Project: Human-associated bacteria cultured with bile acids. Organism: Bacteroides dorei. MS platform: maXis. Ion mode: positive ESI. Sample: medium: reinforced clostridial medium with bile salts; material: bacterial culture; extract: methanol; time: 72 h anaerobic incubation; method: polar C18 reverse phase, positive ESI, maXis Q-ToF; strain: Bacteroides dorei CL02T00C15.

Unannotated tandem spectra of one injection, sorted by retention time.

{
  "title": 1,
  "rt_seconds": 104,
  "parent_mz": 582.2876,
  "masses": [86.0931, 101.0678, 127.0869, 129.0995, 136.0744, 155.0823, 171.0799, 187.1077, 193.1264, 204.0622, 226.1228, 244.1329, 268.1299, 301.1161, 308.1613, 325.1488, 339.1689, 340.1676, 357.1776, 378.1802, 396.1848, 454.2286, 455.2334, 511.2251, 511.2497, 533.1805, 564.2936, 582.2856],
  "heights": [0.08, 0.08, 0.08, 0.09, 0.09, 0.17, 0.19, 0.44, 0.08, 0.14, 0.18, 0.09, 0.18, 0.25, 0.15, 0.08, 0.10, 0.12, 0.30, 0.15, 0.13, 1.00, 0.19, 0.13, 0.13, 0.07, 0.12, 0.13]
}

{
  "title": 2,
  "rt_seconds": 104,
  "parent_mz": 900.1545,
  "masses": [116.0704, 136.0758, 262.1090, 279.1343, 280.1372],
  "heights": [0.29, 0.31, 0.05, 1.00, 0.20]
}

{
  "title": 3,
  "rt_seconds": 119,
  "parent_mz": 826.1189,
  "masses": [188.0704, 189.0737, 205.0977, 622.0291, 623.0321],
  "heights": [0.32, 0.05, 0.15, 1.00, 0.14]
}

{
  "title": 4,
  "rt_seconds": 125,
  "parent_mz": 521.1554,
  "masses": [84.0449, 86.0977, 102.0560, 116.0695, 130.0486, 132.1039, 146.0274, 147.0275, 148.0604, 164.1052, 173.0887, 188.0712, 194.1210, 212.1264, 217.0638, 230.1375, 241.0834, 244.1264, 245.0594, 246.0608, 259.0918, 261.1605, 293.1839, 300.1561, 341.2157, 435.2219, 468.2293, 483.2422],
  "heights": [0.14, 0.14, 0.13, 0.13, 0.24, 0.10, 1.00, 0.11, 0.13, 0.13, 0.10, 0.27, 0.13, 0.13, 0.74, 0.34, 0.19, 0.13, 0.51, 0.18, 0.43, 0.15, 0.11, 0.16, 0.13, 0.17, 0.11, 0.11]
}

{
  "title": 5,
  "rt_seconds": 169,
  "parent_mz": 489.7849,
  "masses": [86.0980, 110.0718, 115.0848, 120.0797, 128.1085, 129.1025, 173.1282, 213.1247, 214.1237, 217.1334, 223.1539, 226.1209, 227.1758, 228.1318, 229.1544, 230.1568, 243.1406, 245.1282, 246.1312, 251.1228, 312.1660, 326.2088, 327.2089, 328.2191, 340.1628, 341.1646, 357.1929, 453.2455],
  "heights": [0.23, 0.07, 0.07, 0.18, 0.08, 0.10, 0.42, 0.21, 0.09, 0.08, 0.08, 0.32, 0.16, 0.08, 0.85, 0.13, 0.10, 1.00, 0.10, 0.07, 0.11, 0.84, 0.14, 0.07, 0.70, 0.10, 0.08, 0.24]
}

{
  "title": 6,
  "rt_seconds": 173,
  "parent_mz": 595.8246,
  "masses": [86.0964, 116.0696, 198.1171, 199.1094, 215.1381, 216.1378, 229.1526, 230.1124, 245.1139, 246.1172, 279.1728, 280.2051, 294.1414, 307.1691, 308.1944, 311.1703, 331.1610, 342.1779, 391.2281, 409.2422, 440.2548, 455.2645, 472.2964, 519.2899, 537.3024, 555.3318, 583.3279, 584.3272],
  "heights": [0.33, 0.07, 0.06, 0.07, 0.72, 0.10, 0.07, 0.09, 1.00, 0.15, 0.08, 0.08, 0.06, 0.08, 0.07, 0.10, 0.07, 0.12, 0.07, 0.06, 0.07, 0.25, 0.08, 0.07, 0.07, 0.07, 0.37, 0.12]
}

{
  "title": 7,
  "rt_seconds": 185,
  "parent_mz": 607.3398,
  "masses": [110.0718, 120.0818, 127.0885, 183.1502, 185.1659, 190.1080, 199.0712, 213.0857, 213.1202, 213.1596, 217.1330, 230.1144, 230.1564, 231.1166, 245.1274, 246.1336, 298.1747, 327.2115, 337.2283, 358.2125, 359.2137, 365.2157, 380.2071, 393.2416, 473.2692, 578.2401, 594.3250, 605.3232],
  "heights": [0.09, 0.15, 0.07, 0.21, 0.12, 0.07, 0.08, 0.13, 0.08, 0.28, 0.26, 1.00, 0.07, 0.26, 0.11, 0.07, 0.07, 0.08, 0.23, 0.10, 0.11, 0.20, 0.07, 0.08, 0.07, 0.07, 0.10, 0.09]
}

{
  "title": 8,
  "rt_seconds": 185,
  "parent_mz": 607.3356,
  "masses": [117.0630, 154.0857, 187.1081, 213.0872, 213.1626, 217.1280, 229.1196, 230.1125, 230.1602, 235.1212, 245.1237, 261.1548, 299.1383, 326.2034, 337.2196, 365.2278, 399.1431, 399.2006, 420.2426, 473.2641, 474.1964, 480.0050, 517.2827, 559.7288, 581.3199, 593.1894, 594.3226, 594.8877],
  "heights": [0.07, 0.07, 0.07, 0.08, 0.15, 0.07, 0.20, 1.00, 0.12, 0.07, 0.07, 0.08, 0.07, 0.10, 0.30, 0.21, 0.08, 0.10, 0.08, 0.09, 0.07, 0.06, 0.12, 0.07, 0.07, 0.08, 0.07, 0.07]
}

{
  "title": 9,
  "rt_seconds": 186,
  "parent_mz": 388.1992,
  "masses": [86.0978, 120.0789, 126.0538, 149.0644, 166.0862, 171.1498, 195.1494, 197.1284, 214.9143, 220.0458, 235.0474, 238.1370, 243.0780, 273.0884, 275.1101, 283.0633, 298.1478, 320.1454, 333.1764, 346.1727, 346.6845, 347.1750, 355.2091, 359.6688, 369.6747, 370.9862, 384.6676, 386.1619],
  "heights": [0.41, 1.00, 0.11, 0.16, 0.74, 0.70, 0.13, 0.47, 0.12, 0.14, 0.13, 0.15, 0.16, 0.11, 0.21, 0.16, 0.13, 0.15, 0.12, 0.15, 0.25, 0.22, 0.11, 0.11, 0.19, 0.11, 0.42, 0.17]
}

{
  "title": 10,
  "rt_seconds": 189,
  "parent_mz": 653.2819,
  "masses": [86.0954, 110.0722, 129.1021, 143.1158, 155.0835, 155.1177, 197.1333, 201.1236, 211.1434, 212.1073, 213.0886, 213.1231, 214.1248, 217.1352, 230.1122, 237.1613, 251.1234, 294.1387, 297.1881, 300.1951, 321.1247, 337.2251, 365.2168, 372.1511, 377.1530, 421.2841, 434.2544, 504.2051],
  "heights": [0.09, 0.08, 0.09, 0.07, 0.06, 0.07, 0.07, 0.14, 0.06, 0.06, 0.11, 1.00, 0.12, 0.07, 0.21, 0.06, 0.08, 0.06, 0.06, 0.11, 0.08, 0.07, 0.07, 0.06, 0.07, 0.07, 0.09, 0.06]
}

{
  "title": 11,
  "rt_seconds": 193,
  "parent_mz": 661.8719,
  "masses": [85.0493, 86.0946, 121.0658, 129.1014, 155.1212, 174.0268, 217.1359, 239.1130, 242.1547, 245.1132, 246.1190, 268.1333, 298.1771, 309.1509, 312.1577, 353.2208, 355.1647, 397.2546, 398.2422, 411.8435, 426.7195, 458.6858, 469.3358, 496.3279, 583.3337, 607.3647, 655.3065, 655.3702],
  "heights": [0.09, 0.23, 0.11, 0.13, 0.12, 0.11, 0.11, 0.10, 0.11, 1.00, 0.14, 0.10, 0.10, 0.09, 0.14, 0.09, 0.10, 0.09, 0.10, 0.13, 0.09, 0.09, 0.09, 0.12, 0.24, 0.10, 0.09, 0.09]
}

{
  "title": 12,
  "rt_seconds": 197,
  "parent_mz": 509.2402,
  "masses": [84.0808, 100.9891, 110.0728, 136.0791, 138.0499, 211.1114, 217.1362, 228.8656, 251.1485, 255.1085, 266.1177, 273.0849, 280.1052, 285.1071, 299.0988, 341.0704, 351.1791, 360.6730, 367.0832, 368.2007, 377.1599, 382.9353, 391.9359, 396.1547, 412.1817, 442.9104, 476.2681, 509.2366],
  "heights": [0.10, 0.11, 0.11, 0.29, 0.12, 0.11, 0.16, 0.09, 0.14, 0.10, 0.19, 0.14, 0.20, 0.09, 0.12, 0.11, 0.12, 0.12, 0.13, 0.12, 0.11, 0.11, 0.11, 0.17, 0.42, 0.11, 0.12, 1.00]
}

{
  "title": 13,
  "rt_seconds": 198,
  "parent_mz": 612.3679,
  "masses": [84.0443, 86.0978, 120.0727, 129.1005, 169.1024, 171.1515, 172.1504, 185.1292, 199.1081, 199.1443, 200.1474, 201.1239, 226.1238, 227.1043, 229.1150, 238.1462, 245.1172, 249.1587, 298.2124, 342.1787, 344.1831, 455.2561, 456.2704, 472.2858, 583.3226, 584.3272, 606.2436, 610.2828],
  "heights": [0.22, 0.16, 0.13, 0.20, 0.16, 0.21, 0.16, 0.23, 0.14, 1.00, 0.14, 0.13, 0.13, 0.69, 0.16, 0.14, 0.25, 0.13, 0.18, 0.20, 0.95, 0.20, 0.23, 0.28, 0.40, 0.31, 0.16, 0.15]
}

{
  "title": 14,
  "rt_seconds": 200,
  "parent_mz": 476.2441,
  "masses": [107.0856, 120.0796, 156.0269, 159.0865, 160.0391, 164.1063, 169.0820, 188.0714, 197.1326, 203.0603, 204.8681, 233.1659, 238.1792, 239.9328, 244.1360, 252.1698, 254.1133, 267.0188, 275.1279, 310.9143, 311.2047, 317.1204, 339.1806, 417.2557, 425.1875, 435.9996, 474.2758, 476.2437],
  "heights": [0.15, 0.12, 0.12, 0.13, 0.12, 0.12, 0.15, 0.14, 0.23, 0.19, 0.14, 0.19, 0.22, 0.13, 0.13, 0.13, 0.13, 0.23, 0.13, 0.16, 0.30, 0.14, 0.17, 0.14, 0.16, 0.15, 0.14, 1.00]
}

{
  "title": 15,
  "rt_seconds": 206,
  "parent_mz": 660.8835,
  "masses": [86.0967, 129.1020, 197.1280, 199.1058, 227.1020, 229.1167, 296.1968, 297.2022, 312.1578, 318.1722, 342.1814, 344.1806, 345.1869, 355.0416, 361.1236, 367.2737, 393.2509, 395.2695, 408.2034, 425.2129, 427.1965, 472.2459, 520.2530, 583.3198, 584.3218, 632.8965, 641.6538, 658.1286],
  "heights": [0.10, 0.09, 0.26, 0.13, 0.34, 0.18, 0.38, 0.18, 0.08, 0.09, 0.20, 1.00, 0.14, 0.13, 0.10, 0.09, 0.08, 0.16, 0.10, 0.08, 0.09, 0.08, 0.08, 0.29, 0.16, 0.09, 0.10, 0.08]
}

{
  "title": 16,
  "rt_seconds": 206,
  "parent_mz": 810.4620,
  "masses": [86.0975, 120.0788, 129.0999, 136.0745, 142.0538, 143.0883, 168.0646, 171.0766, 183.1106, 195.1116, 200.1364, 229.1176, 263.1402, 268.1314, 360.1947, 361.1952, 421.0661, 460.2684, 515.0152, 520.2964, 537.3132, 593.3459, 594.3781, 617.3073, 639.3483, 668.0829, 726.3933, 771.5454],
  "heights": [0.20, 0.04, 0.05, 0.11, 0.06, 0.04, 0.06, 0.05, 0.04, 0.07, 0.07, 0.05, 0.24, 0.05, 1.00, 0.44, 0.05, 0.09, 0.05, 0.05, 0.05, 0.04, 0.05, 0.06, 0.04, 0.05, 0.06, 0.05]
}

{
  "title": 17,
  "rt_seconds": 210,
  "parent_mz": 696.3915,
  "masses": [155.0818, 155.1177, 197.1245, 200.1377, 228.1319, 229.1477, 245.1141, 246.1182, 308.2015, 342.1819, 356.1392, 408.2720, 417.7319, 455.2653, 467.2777, 472.2916, 473.2914, 486.2775, 555.3226, 583.3218, 584.3291, 585.3260, 603.3056, 605.5035, 614.3116, 620.3387, 638.3542, 639.3522],
  "heights": [0.14, 0.08, 0.10, 0.61, 0.12, 0.08, 1.00, 0.13, 0.08, 0.09, 0.08, 0.07, 0.13, 0.17, 0.10, 0.07, 0.10, 0.12, 0.08, 0.42, 0.17, 0.09, 0.08, 0.07, 0.08, 0.09, 0.17, 0.08]
}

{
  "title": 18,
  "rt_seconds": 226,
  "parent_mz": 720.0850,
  "masses": [132.1020, 188.0705, 195.1118, 229.1138, 268.1267, 296.1972, 340.1537, 342.2308, 360.1863, 366.7257, 416.7419, 426.2260, 430.8338, 453.2530, 458.2752, 473.2830, 474.2773, 509.2068, 623.2125, 635.3375, 638.3427, 641.9920, 653.3488, 654.7491, 662.0573, 694.0048, 700.1046, 717.4828],
  "heights": [0.15, 0.13, 0.25, 0.20, 0.15, 0.33, 0.22, 0.21, 0.19, 0.20, 0.18, 0.16, 0.14, 0.19, 0.16, 1.00, 0.33, 0.16, 0.17, 0.22, 0.23, 0.15, 0.33, 0.16, 0.15, 0.14, 0.14, 0.15]
}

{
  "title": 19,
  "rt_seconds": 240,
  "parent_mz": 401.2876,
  "masses": [86.0937, 91.0504, 92.9428, 112.0496, 115.9584, 129.1018, 132.9882, 157.0100, 172.9433, 174.9285, 208.9335, 219.0804, 223.1521, 227.9581, 240.1159, 240.1316, 262.0849, 275.0915, 297.0948, 297.1420, 314.0654, 326.8293, 338.9572, 340.1844, 358.9756, 398.3285, 399.3526, 401.2858],
  "heights": [0.11, 0.07, 0.08, 0.10, 0.20, 0.10, 0.07, 0.08, 0.10, 0.10, 0.07, 0.07, 0.08, 0.07, 0.07, 0.08, 0.07, 0.14, 0.07, 0.07, 0.09, 0.11, 0.07, 0.08, 0.07, 0.07, 0.08, 1.00]
}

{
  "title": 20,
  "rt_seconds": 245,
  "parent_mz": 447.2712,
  "masses": [83.0492, 90.9769, 128.9486, 172.9508, 174.0506, 187.0692, 201.1590, 206.0803, 215.9953, 235.1151, 239.0844, 243.1115, 252.9945, 259.0983, 278.0427, 291.1097, 305.1486, 314.1815, 320.0067, 321.2727, 330.2090, 337.8250, 384.9620, 415.2043, 420.2155, 429.2565, 445.2503, 447.2668],
  "heights": [0.12, 0.09, 0.11, 0.08, 0.08, 0.10, 0.07, 0.09, 0.13, 0.07, 0.09, 0.09, 0.07, 0.08, 0.08, 0.09, 0.08, 0.07, 0.09, 0.12, 0.07, 0.13, 0.10, 0.08, 0.07, 0.09, 0.10, 1.00]
}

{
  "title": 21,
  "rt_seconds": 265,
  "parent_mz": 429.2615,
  "masses": [80.9480, 84.9583, 86.0983, 90.9767, 98.9882, 101.0710, 110.0752, 121.0993, 126.0405, 128.9548, 133.0682, 140.9769, 153.0398, 160.9231, 179.1197, 185.1555, 197.1143, 214.9950, 226.1713, 226.9538, 242.8596, 249.1249, 251.0719, 347.0900, 355.2620, 355.8198, 427.2390, 429.2620],
  "heights": [0.20, 0.20, 0.14, 0.36, 0.20, 0.16, 0.14, 0.19, 0.12, 0.13, 0.19, 0.17, 0.12, 0.13, 0.13, 0.15, 0.17, 0.14, 0.14, 0.18, 0.14, 0.15, 0.13, 0.15, 0.19, 0.14, 0.19, 1.00]
}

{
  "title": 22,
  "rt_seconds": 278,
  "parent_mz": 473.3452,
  "masses": [84.0467, 86.0976, 126.0904, 127.0361, 128.9534, 155.0772, 158.9687, 160.0321, 237.0022, 238.9578, 243.1148, 258.8753, 300.9061, 303.1866, 315.0074, 325.2293, 329.1432, 330.9637, 350.7721, 367.1600, 398.8275, 416.8672, 430.2589, 451.7724, 473.3425],
  "heights": [0.06, 0.08, 0.06, 0.07, 0.14, 0.03, 0.06, 0.05, 0.07, 0.07, 0.07, 0.06, 0.09, 0.05, 0.05, 0.11, 0.06, 0.07, 0.06, 0.03, 0.07, 0.05, 0.06, 0.05, 1.00]
}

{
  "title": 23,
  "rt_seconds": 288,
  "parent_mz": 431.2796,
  "masses": [80.9476, 109.8817, 132.9838, 135.0022, 158.9680, 175.0264, 238.1629, 249.1888, 251.9461, 282.9302, 284.8900, 298.8589, 311.2449, 334.8195, 336.0320, 338.0788, 357.3437, 358.2822, 361.8571, 429.2549, 431.2737],
  "heights": [0.05, 0.06, 0.09, 0.04, 0.08, 0.06, 0.08, 0.09, 0.06, 0.09, 0.06, 0.06, 0.11, 0.05, 0.05, 0.03, 0.05, 0.05, 0.08, 0.17, 1.00]
}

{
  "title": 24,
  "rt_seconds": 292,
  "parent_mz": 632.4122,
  "masses": [337.2553, 355.2637, 356.2668, 373.2737, 374.2773, 428.2668, 431.2781, 447.2435, 448.2448, 465.2517, 466.2579, 483.2634],
  "heights": [0.04, 1.00, 0.29, 0.30, 0.06, 0.04, 0.12, 0.14, 0.07, 0.28, 0.08, 0.05]
}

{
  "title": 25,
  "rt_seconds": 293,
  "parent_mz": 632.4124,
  "masses": [337.2531, 355.2635, 356.2678, 373.2749, 374.2771, 431.2762, 447.2402, 448.2493, 465.2545, 466.2565, 483.2614],
  "heights": [0.04, 1.00, 0.26, 0.23, 0.07, 0.11, 0.14, 0.07, 0.29, 0.06, 0.06]
}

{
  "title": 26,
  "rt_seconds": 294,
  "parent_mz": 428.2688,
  "masses": [245.1534, 337.2528, 355.2635, 356.2679, 373.2736],
  "heights": [0.05, 0.05, 1.00, 0.27, 0.06]
}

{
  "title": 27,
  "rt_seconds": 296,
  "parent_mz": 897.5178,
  "masses": [431.2719, 453.2553, 489.2346, 490.2369, 491.2326, 492.2380, 861.5485, 862.5591],
  "heights": [0.09, 0.15, 1.00, 0.40, 0.24, 0.16, 0.06, 0.06]
}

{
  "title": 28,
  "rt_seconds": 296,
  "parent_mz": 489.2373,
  "masses": [80.9464, 82.9435, 147.1203, 185.1345, 211.1443, 227.1805, 240.1826, 245.1491, 295.2451, 320.2524, 342.9751, 349.0039, 355.2582, 369.1058, 412.2214, 429.2373, 430.2341, 431.2769, 432.2816, 433.1952, 433.2440, 434.2446, 447.2433, 453.2537, 456.2477, 456.7473, 465.2567, 466.2545],
  "heights": [0.46, 0.16, 0.09, 0.14, 0.12, 0.08, 0.08, 0.09, 0.11, 0.08, 0.10, 0.07, 0.11, 0.09, 0.07, 0.17, 0.11, 1.00, 0.10, 0.08, 0.40, 0.20, 0.59, 0.37, 0.23, 0.13, 0.67, 0.13]
}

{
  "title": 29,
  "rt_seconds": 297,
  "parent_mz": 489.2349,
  "masses": [80.9475, 82.9446, 121.1080, 131.0816, 145.0973, 159.1183, 225.1620, 248.1771, 355.2670, 356.2626, 405.0452, 409.7445, 411.2225, 421.2334, 429.2332, 431.2764, 432.2773, 433.2353, 434.2443, 435.2548, 438.2355, 447.2421, 453.2631, 454.2532, 465.2525, 466.2507, 483.2628, 489.2292],
  "heights": [0.34, 0.25, 0.08, 0.09, 0.07, 0.08, 0.11, 0.07, 0.20, 0.12, 0.08, 0.09, 0.19, 0.08, 0.21, 1.00, 0.19, 0.19, 0.08, 0.19, 0.07, 0.59, 0.67, 0.11, 0.39, 0.20, 0.17, 0.16]
}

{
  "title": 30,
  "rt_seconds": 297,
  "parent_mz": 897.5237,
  "masses": [129.1017, 431.2771, 432.2901, 453.2593, 489.2357, 490.2385, 491.2368, 492.2455, 644.7153, 862.5566],
  "heights": [0.04, 0.15, 0.04, 0.16, 1.00, 0.32, 0.43, 0.05, 0.04, 0.04]
}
